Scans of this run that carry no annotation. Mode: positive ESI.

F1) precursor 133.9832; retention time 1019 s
      m/z INTENSITY
===================
  92.9007      32.0
  92.9474      23.4
  96.0441      24.2
 105.0414      26.6
 112.0209      20.3
 112.0469      30.5
 116.0735      19.5
 117.9330      23.4
 118.0344      27.3
 118.9685      38.3
 121.9665     100.0
 123.9630      19.5
 125.9635      21.9
 126.9188      21.1

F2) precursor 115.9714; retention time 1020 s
      m/z INTENSITY
===================
  72.9374      40.7
  74.9355      58.3
  76.9364      35.2
  90.9485     100.0
  93.9463      49.1
 100.0088      36.1
 103.0195      46.3
 105.0371      44.4
 106.0385      35.2
 107.9465      34.3
 109.0100      28.7
 111.9837      44.4
 112.9537      45.4
 113.9724      32.4

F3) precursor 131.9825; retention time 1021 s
      m/z INTENSITY
===================
  74.9329      22.2
  83.9340      26.5
  84.9327      26.5
  88.0088      28.2
  88.0346      21.4
  90.9006      25.6
  90.9408      27.3
  97.0081      22.2
 108.9589      23.1
 113.9638      23.1
 116.9724      23.9
 119.9498      17.1
 121.9613     100.0
 123.9630      46.1

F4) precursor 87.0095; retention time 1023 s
      m/z INTENSITY
===================
  72.9374      72.4
  72.9453      58.6
  75.2632      51.7
  80.9650     100.0

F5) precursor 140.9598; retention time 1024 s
      m/z INTENSITY
===================
  92.9459      18.8
  96.0096      24.6
  96.9433      21.0
 102.9487      29.7
 104.9457      25.4
 113.9631      97.1
 116.9707     100.0
 118.9415      96.4
 118.9516      37.7
 119.9464      19.6
 128.9498      23.2
 131.9727      65.2
 136.9548      37.0
 136.9646      35.5

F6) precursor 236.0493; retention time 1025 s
      m/z INTENSITY
===================
  90.9481      13.1
 125.0026      33.5
 125.0288      14.0
 132.9596      14.4
 132.9931      22.9
 148.9918      25.0
 153.9559      13.6
 155.9721      13.6
 158.9754      31.3
 176.9862     100.0
 194.9909      26.7
 204.9366      15.7
 213.8835      14.8
 219.8761      17.8

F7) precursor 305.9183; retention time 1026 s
      m/z INTENSITY
===================
 133.9692      28.0
 215.8997      58.5
 215.9121      25.9
 218.8826      30.1
 224.8985      30.6
 226.8942      54.4
 226.9139      26.4
 227.8954      25.9
 235.9185      25.9
 253.8791      65.3
 254.8917     100.0
 276.8814      31.1
 282.8861      84.5
 298.8800      29.0

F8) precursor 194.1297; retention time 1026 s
      m/z INTENSITY
===================
  79.0542      10.9
  83.9289      15.5
  89.0387      13.3
  92.9000      17.7
 107.0512      27.2
 107.0575      32.3
 108.0547       7.5
 116.0042       7.9
 123.9685       9.5
 133.0634      31.2
 135.0436     100.0
 135.0546      23.0
 136.0464      27.8
 151.9397       8.7

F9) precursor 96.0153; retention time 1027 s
      m/z INTENSITY
===================
  72.5770      57.7
  72.9387     100.0

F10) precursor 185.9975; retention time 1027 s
      m/z INTENSITY
===================
  88.9090      32.6
 114.9563      31.4
 116.9734      63.4
 117.9578      26.7
 117.9787      55.2
 119.9783      28.5
 125.9636      34.9
 132.9644      77.3
 134.9603      32.0
 135.9720      25.6
 136.9519      46.5
 146.9617      67.4
 148.9635     100.0
 150.9770      34.3

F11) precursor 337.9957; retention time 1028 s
      m/z INTENSITY
===================
 198.8551      20.9
 208.8845      20.7
 216.8638      33.7
 218.8654      19.4
 221.9118      19.4
 226.8952      48.2
 236.8761      15.6
 254.8934      24.7
 272.8535     100.0
 274.8489      57.7
 280.8997      17.1
 282.9066      15.6
 298.8699      15.8
 312.8795      16.3

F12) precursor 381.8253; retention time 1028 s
      m/z INTENSITY
===================
 213.8866      21.4
 215.9012      26.5
 223.8981      21.9
 226.8934     100.0
 228.9008      21.9
 261.8669      19.1
 280.8626      25.6
 286.9026      27.0
 297.9379      22.3
 298.8783      50.7
 301.8082      22.3
 336.8049      31.2
 354.8134      29.8
 379.8108      19.1

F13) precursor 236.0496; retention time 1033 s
      m/z INTENSITY
===================
  90.9501      15.4
 125.0049      14.6
 131.9747      11.9
 132.9642      16.4
 135.9449      19.6
 148.9858      22.8
 153.9572      24.2
 158.9780      23.8
 164.9819      11.7
 176.9844     100.0
 177.0109      15.0
 177.9780      14.3
 193.0278      19.2
 194.9972      12.7

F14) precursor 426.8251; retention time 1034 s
      m/z INTENSITY
===================
 208.8823      39.0
 215.8984      61.0
 215.9021      43.6
 226.8934      47.7
 287.8338      43.6
 301.8041      69.2
 301.8181      94.2
 302.8170      36.6
 318.7948      38.4
 336.8006      78.5
 354.8102     100.0
 354.8277      70.9
 364.9279      39.0
 381.8069      37.2

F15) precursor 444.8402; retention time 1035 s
      m/z INTENSITY
===================
 144.0076      25.0
 204.8993      26.6
 215.0358      28.1
 225.1711      28.9
 226.8940     100.0
 254.8874      63.3
 254.9299      25.8
 303.8228      40.6
 315.8215      26.6
 337.8239      39.1
 345.8568      31.2
 381.7985      65.6
 381.8547      41.4
 404.8423      35.2

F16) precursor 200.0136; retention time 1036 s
      m/z INTENSITY
===================
  90.9453      29.7
 111.9693      18.7
 113.9614      73.1
 113.9720      19.7
 113.9856      19.5
 114.9846      38.9
 131.9750      76.1
 132.9954      19.2
 141.9586      34.5
 148.9760      40.0
 148.9887      43.9
 159.9692     100.0
 176.9837      48.4
 177.9769      18.9

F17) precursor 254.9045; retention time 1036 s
      m/z INTENSITY
===================
  86.9721      31.0
  89.0588      28.3
 133.9712      26.5
 139.1119      45.1
 148.9906      43.4
 157.9716      57.5
 174.9903     100.0
 175.0113      28.3
 181.9459      26.5
 187.9771      38.9
 194.0938      27.4
 202.0040      26.5
 203.9407      29.2
 225.9597      27.4

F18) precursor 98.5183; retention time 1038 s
      m/z INTENSITY
===================
  72.9387      43.3
  86.9364      41.7
  87.0049     100.0
  89.9334      33.3
  91.9495      28.3
  96.0066      43.3
  97.0066      28.3

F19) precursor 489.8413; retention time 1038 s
      m/z INTENSITY
===================
 215.8941      71.8
 226.8941     100.0
 302.8195      50.7
 308.1479      49.3
 319.8032      52.1
 323.8071      49.3
 330.8139      59.2
 336.8048     100.0
 336.8239      70.4
 354.8237      50.7
 370.8108      54.9
 390.4241      64.8
 442.8279      67.6
 448.8105      84.5

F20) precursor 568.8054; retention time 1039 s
      m/z INTENSITY
===================
 285.8143      39.5
 285.8195      57.6
 299.8258      45.9
 310.8348      46.5
 330.8105      32.0
 336.7971      61.0
 336.8225      43.6
 336.8553      32.6
 354.8123     100.0
 381.8032      44.2
 399.8008      35.5
 469.7240      37.8
 489.8145      44.8
 498.7937      34.9

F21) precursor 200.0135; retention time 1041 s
      m/z INTENSITY
===================
  89.9396      26.8
  90.9463      35.6
 113.9637      80.4
 125.0002      27.6
 130.9797      26.8
 131.9747      94.4
 132.9632      24.0
 132.9931      34.0
 142.9645      29.6
 148.9782      26.0
 159.9697     100.0
 162.9682      60.8
 177.9601      30.0
 177.9804      34.4

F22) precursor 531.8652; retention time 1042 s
      m/z INTENSITY
===================
 215.8999      24.2
 283.8014      30.3
 326.8236      23.2
 330.8303      27.8
 336.8028      81.3
 354.8090      68.2
 381.7988      72.2
 397.8267      24.7
 426.7996      23.2
 444.8085      23.2
 471.7970      39.9
 489.8085     100.0
 503.8412      46.0
 507.8215      27.8

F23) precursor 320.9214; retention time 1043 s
      m/z INTENSITY
===================
 179.8801       9.3
 180.8903      21.6
 197.8903      12.0
 198.8994      13.9
 208.8910      14.3
 214.8918       9.6
 214.8949      11.3
 215.9005      56.0
 226.8936     100.0
 236.8763       9.9
 254.8869      43.6
 255.8799      17.8
 280.8692      10.8
 298.8838      10.4

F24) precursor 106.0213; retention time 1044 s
      m/z INTENSITY
===================
  74.9355      35.1
  85.9628      19.3
  89.9391     100.0
  93.8899      29.8

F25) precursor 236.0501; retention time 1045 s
      m/z INTENSITY
===================
  89.9408      11.6
 135.9475       9.0
 136.9568      21.6
 141.9720       9.6
 148.9913      10.8
 153.9483      10.4
 153.9587      14.1
 158.9857      10.8
 176.9830     100.0
 177.9818      15.5
 178.9986      26.9
 194.9833      12.0
 194.9961      20.4
 226.8926      15.7

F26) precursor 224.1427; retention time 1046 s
      m/z INTENSITY
===================
  79.0563      15.9
  91.0541      64.3
  93.0697      58.4
  94.0706      10.1
 118.9417      11.6
 119.0499      21.7
 121.0655      28.8
 121.0764      15.1
 153.9616       9.0
 156.9969       9.3
 159.9643       8.5
 165.0538     100.0
 187.9639      13.8
 222.1172       9.0

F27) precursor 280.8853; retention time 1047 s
      m/z INTENSITY
===================
 135.9464      38.2
 136.9523      52.8
 148.9902      13.7
 149.0228     100.0
 149.0397      20.2
 153.9570      65.1
 154.9673      16.1
 176.9879      17.7
 178.9882      15.6
 178.9988      71.9
 219.0586      20.5
 226.8943      17.4
 238.0499      19.3
 279.0934      61.4

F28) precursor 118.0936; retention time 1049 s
      m/z INTENSITY
===================
  78.0333      18.0
  83.9270      15.6
  87.0074      59.0
  87.0635      12.3
  90.9481      23.8
  92.0508      23.8
  96.0081      26.2
  99.0147      27.0
 107.0197      29.5
 107.0308      30.3
 113.9624     100.0
 113.9851      24.6
 114.0423      25.4

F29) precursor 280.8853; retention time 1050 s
      m/z INTENSITY
===================
 135.9458      24.7
 136.9539      40.4
 149.0233     100.0
 150.0250      24.5
 153.9562      74.7
 176.9840      16.9
 177.9853      23.1
 179.0012      64.6
 196.0015      17.8
 197.0077      22.2
 219.0559      21.9
 226.8935      16.9
 238.0519      19.2
 279.0941      93.4

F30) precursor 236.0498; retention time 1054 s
      m/z INTENSITY
===================
  88.9670      13.2
  89.9654       7.2
 136.9536      12.5
 140.9815       7.2
 148.9862      14.6
 153.9577      22.4
 154.9646       9.3
 158.9739      19.4
 162.9648      13.7
 176.9834     100.0
 177.9861      20.4
 192.9958       9.7
 206.9379       7.9
 231.9519       7.9

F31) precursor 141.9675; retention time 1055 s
      m/z INTENSITY
===================
  78.0347      29.2
  84.9355      20.3
  84.9581      23.9
  98.9842      31.0
 101.0279      25.7
 102.9480      20.3
 106.9421      25.7
 113.9645      51.3
 118.9443      42.5
 129.9828      29.2
 130.9690      20.3
 131.9731     100.0
 135.9595      23.0
 136.9547      52.2

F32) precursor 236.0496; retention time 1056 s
      m/z INTENSITY
===================
 100.9925      12.5
 117.9599      12.8
 125.0038      12.8
 135.9473      20.5
 136.9528      16.9
 148.9912      14.3
 153.9786      13.5
 158.9723      16.4
 162.9747      17.9
 176.9856     100.0
 177.0101      13.5
 183.9212      11.0
 193.0295      24.0
 194.9945      27.6

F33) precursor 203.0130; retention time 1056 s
      m/z INTENSITY
===================
  90.9488      32.9
 113.9631      29.9
 115.9628      30.5
 120.9612      25.1
 130.9773      59.3
 132.9908      27.0
 136.9528      32.3
 141.9592      39.5
 148.9897      62.3
 150.9939      35.9
 159.9714      40.1
 161.0108      25.1
 176.9852     100.0
 180.9777      29.3

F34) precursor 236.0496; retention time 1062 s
      m/z INTENSITY
===================
 106.9946      18.8
 125.0056      33.9
 135.9670      48.0
 136.9520      36.5
 153.0094      21.7
 153.9574      24.5
 158.9814      22.7
 158.9872      22.7
 162.9880      19.1
 165.9924      26.0
 176.9840     100.0
 177.0059      20.2
 193.0302      32.1
 194.9934      51.3

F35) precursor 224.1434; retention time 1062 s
      m/z INTENSITY
===================
  91.0548      62.3
  93.0698     100.0
  98.9553      17.3
 118.0412      30.6
 119.0478      50.5
 121.0488      16.8
 121.0663      29.6
 154.9595      21.9
 156.9716      16.8
 165.0573      54.6
 165.0659      26.5
 165.0833      27.5
 166.0589      62.3
 189.9784      18.9

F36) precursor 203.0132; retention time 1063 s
      m/z INTENSITY
===================
 102.9472      34.5
 113.9626     100.0
 114.9842      43.7
 131.9730      43.0
 132.9959      41.6
 136.9485      42.3
 141.9548      48.6
 147.9677      40.1
 148.9860      68.3
 154.9654      26.0
 159.9710      38.7
 176.9851      73.2
 180.9809      28.9
 194.9905      37.3

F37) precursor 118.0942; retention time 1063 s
      m/z INTENSITY
===================
  88.0432      79.2
  94.9431      62.5
  96.0096     100.0
  98.8853      27.1
 107.0229      62.5
 112.0485      43.7
 113.9720      35.4

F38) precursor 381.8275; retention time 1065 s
      m/z INTENSITY
===================
 160.9513      31.5
 197.8870      35.1
 226.8943     100.0
 227.8854      39.6
 233.8864      47.8
 254.8902      57.7
 256.9025      42.3
 298.8750      74.8
 301.8077      32.4
 305.8895      36.0
 328.8733      33.3
 340.8766      33.3
 354.8132      38.7
 359.8405      38.7

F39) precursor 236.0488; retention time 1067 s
      m/z INTENSITY
===================
 107.9481       7.5
 118.9406      19.8
 125.0042      27.3
 135.9464       8.6
 136.9474       7.7
 136.9573       7.5
 139.0217       8.1
 153.9540      10.6
 158.9746      11.2
 162.9719      13.9
 176.9826     100.0
 177.9825       9.9
 189.9509       9.3
 193.9857      12.3

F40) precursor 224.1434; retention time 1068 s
      m/z INTENSITY
===================
  78.0433      10.7
  89.0414       9.2
  89.9407       7.5
  91.0538      48.0
  92.0564      13.7
  93.0690      74.1
 103.0770       8.5
 119.0462      13.4
 120.0705       8.2
 121.0662      45.0
 161.9706       8.0
 163.9404       9.2
 165.0545     100.0
 166.0568       9.7

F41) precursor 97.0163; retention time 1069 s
      m/z INTENSITY
===================
  71.8589      30.0
  87.0064     100.0
  95.0117      80.0

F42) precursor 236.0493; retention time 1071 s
      m/z INTENSITY
===================
 106.9952      37.4
 125.0021      92.7
 135.9470      26.8
 148.9916      52.5
 153.9561      46.9
 154.9631      29.1
 158.9731      48.0
 176.9812     100.0
 177.9819      21.8
 178.0102      30.2
 180.9798      30.2
 194.9914      22.4
 195.0019      34.6
 200.0030      29.6

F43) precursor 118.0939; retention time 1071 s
      m/z INTENSITY
===================
  90.9496      43.4
  97.9558      50.9
  98.9827      52.8
  99.0101      52.8
 104.9254      24.5
 105.0493      50.9
 107.0181      49.0
 113.9557      41.5
 114.0431     100.0

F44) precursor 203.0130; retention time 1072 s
      m/z INTENSITY
===================
 100.9707      50.7
 102.9473      34.7
 116.9393      22.9
 116.9724      25.7
 118.9877      21.5
 125.9583      21.5
 128.9499      21.5
 141.9587      52.8
 148.9927      27.8
 154.9662      41.0
 159.9671     100.0
 166.9975      27.1
 176.9840      97.2
 194.9991      40.3

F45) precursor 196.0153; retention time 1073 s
      m/z INTENSITY
===================
 107.0481      39.8
 107.0640      29.7
 135.0446     100.0
 135.1040      22.0
 136.0773      27.1
 138.0667      28.0
 144.9958      22.9
 147.9638      23.7
 149.0196      21.2
 155.0233      22.0
 168.9726      28.0
 173.9800      35.6
 185.9572      22.0
 190.9629      22.9

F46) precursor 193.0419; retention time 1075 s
      m/z INTENSITY
===================
  95.0460      17.9
  99.0055      21.4
 102.0336      23.6
 105.0728      39.3
 106.0748      17.9
 107.0475     100.0
 133.0673      21.4
 135.0434      89.3
 149.0159      23.6
 153.9550      35.0
 167.9732      19.3
 172.9517      18.6
 176.1025      20.0
 188.9290      20.7

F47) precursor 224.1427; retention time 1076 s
      m/z INTENSITY
===================
  77.0388      15.9
  91.0544      84.5
  91.0784      19.1
  92.9008      15.5
  93.0695      31.1
  95.0477      21.7
 106.0369      12.3
 116.9559      11.9
 119.0504      20.2
 121.0657      86.6
 133.0815      12.6
 155.0193      19.9
 165.0545     100.0
 215.9032      12.6

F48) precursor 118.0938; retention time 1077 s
      m/z INTENSITY
===================
  72.9361      39.4
  80.0941      13.6
  80.8893      18.2
  89.9392      44.0
  96.0216      48.5
 105.0408     100.0
 106.0212      47.0
 106.9453      21.2
 111.9853      25.8
 113.9622      44.0
 115.0532      45.4

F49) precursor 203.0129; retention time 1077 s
      m/z INTENSITY
===================
  84.9581      76.1
 100.9662      66.4
 102.9496      28.4
 102.9850      49.2
 120.9562      23.9
 130.9830      25.4
 131.9758      53.0
 136.9530     100.0
 141.9589      49.2
 159.9750      35.8
 162.9677      47.8
 163.0048      23.9
 177.0036      27.6
 177.9804      41.8

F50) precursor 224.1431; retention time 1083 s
      m/z INTENSITY
===================
  79.0535      16.2
  91.0542      60.1
  93.0695      16.5
  93.0794      14.3
  98.9492      10.9
 103.0561      19.9
 119.0502      18.7
 121.0640      56.4
 121.0757      10.6
 121.0909      10.0
 122.0699      10.0
 131.9941      10.3
 165.0555     100.0
 175.9766      10.3

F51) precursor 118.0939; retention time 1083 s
      m/z INTENSITY
===================
  87.0149      79.1
  88.9259      23.3
 103.0614      62.8
 105.0399      86.0
 111.9844     100.0
 113.9639      53.5
 114.9629      72.1

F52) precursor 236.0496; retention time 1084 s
      m/z INTENSITY
===================
 102.9426      23.4
 117.9628      30.3
 125.0023      36.9
 148.9908      20.1
 152.9951      37.7
 153.9547      55.8
 162.9657      18.4
 165.0045      15.2
 175.0203      20.9
 176.9859     100.0
 177.0037      37.7
 193.9904      17.6
 194.9897      20.1
 195.9948      15.6

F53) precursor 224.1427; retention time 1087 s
      m/z INTENSITY
===================
  77.0381      28.6
  91.0550      95.0
  91.0650      32.6
  91.0840      16.3
  93.0694      50.0
  95.0475      15.7
 120.0571      15.7
 121.0641      62.9
 121.0741      19.1
 132.9667      16.8
 135.9461      30.3
 136.9502      15.2
 163.0361      18.0
 165.0557     100.0

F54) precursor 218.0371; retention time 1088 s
      m/z INTENSITY
===================
 100.9687      14.2
 100.9773      12.2
 114.9851      20.5
 130.9802      11.5
 132.9896      23.7
 132.9972      38.1
 136.9538      24.0
 148.9913      20.3
 159.9699      32.5
 160.9716      11.5
 176.9842     100.0
 177.9843      12.9
 190.9977      15.2
 194.9932      23.3

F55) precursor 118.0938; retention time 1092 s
      m/z INTENSITY
===================
  87.0035      13.3
 100.0854       6.2
 100.9756      15.9
 101.0818       6.7
 105.0383      15.4
 107.9513      11.3
 111.9837      15.4
 113.9622      16.9
 118.0898     100.0

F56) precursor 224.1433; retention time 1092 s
      m/z INTENSITY
===================
  77.0385      14.1
  84.9567      16.2
  91.0527      90.4
  93.0695      96.5
 121.0643      42.4
 122.0361      17.7
 123.0053      17.2
 149.0252      16.2
 152.9868      15.2
 165.0534     100.0
 165.0733      29.3
 172.9578      17.7
 194.1279      16.7
 222.1126      18.2

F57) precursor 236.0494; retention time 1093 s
      m/z INTENSITY
===================
 106.9941      30.4
 116.9609      16.6
 125.0022      28.9
 135.9720      14.2
 148.0253      13.0
 150.0634      19.4
 158.0001      19.0
 161.9868      19.0
 174.9882      17.0
 175.9762      19.8
 176.0192      14.6
 176.9856     100.0
 193.0275      30.8
 206.9401      13.8

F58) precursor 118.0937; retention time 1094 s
      m/z INTENSITY
===================
  85.0950      20.8
  87.0478      18.8
 109.9486      39.6
 111.9902      37.5
 113.9606      29.2
 114.0407     100.0

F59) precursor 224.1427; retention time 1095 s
      m/z INTENSITY
===================
  79.0556      16.0
  82.0652      12.9
  91.0532      64.3
  92.0611      11.6
  93.0689      60.2
 103.0568      11.2
 121.0572      10.2
 121.0656      27.2
 136.9484      10.5
 165.0436      23.1
 165.0551     100.0
 166.0582      10.5
 179.1444      11.6
 204.9717      10.2

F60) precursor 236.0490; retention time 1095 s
      m/z INTENSITY
===================
 108.9587      33.9
 116.9840      18.1
 117.9364      19.3
 124.9992      31.0
 125.0070      70.8
 134.9866      34.5
 143.0118      21.6
 148.9944      30.4
 154.9719      18.7
 158.9784      29.8
 175.0182      61.4
 176.9864     100.0
 179.0589      25.1
 193.0289      30.4
